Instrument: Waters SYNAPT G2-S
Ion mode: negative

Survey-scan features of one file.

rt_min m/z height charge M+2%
13.99 688.724 1.4e3 - -
13.99 345.833 1.3e3 - -
13.99 101.952 1.3e3 - -
13.99 412.820 1.3e3 - -
13.99 626.757 1.3e3 - -
13.99 486.788 1.3e3 - -
13.99 104.929 1.2e3 - -
13.99 114.989 1.2e3 - -
13.99 130.929 1.2e3 - -
13.99 176.861 1.2e3 - -
13.99 512.805 1.1e3 - -
13.99 480.808 1.0e3 - -
13.99 674.776 9.8e2 - -
13.99 354.857 9.4e2 - -
13.99 414.819 9.3e2 - -
13.99 666.745 8.9e2 - -
13.99 148.939 8.8e2 - -
13.99 479.779 8.5e2 - -
13.99 145.931 8.5e2 - -
13.99 524.771 8.4e2 - -
13.99 546.816 8.1e2 - -
13.99 582.731 8.1e2 - -
13.99 478.801 8.0e2 - -
13.99 578.792 8.0e2 - -
13.99 195.914 7.4e2 - -
13.99 396.845 7.1e2 - -
13.99 150.937 6.9e2 - -
13.99 388.838 6.9e2 - -
13.99 198.901 6.6e2 - -
13.99 478.772 6.1e2 - -
13.99 758.710 5.9e2 - -
13.99 418.891 4.9e2 - -
13.99 600.752 4.5e2 - -
14.01 480.774 1.8e3 - -
14.01 264.858 1.7e3 - -
14.01 624.761 1.7e3 - -
14.01 252.840 1.4e3 - -
14.01 544.820 1.4e3 - -
14.01 410.821 1.3e3 - -
14.01 280.836 1.2e3 - -
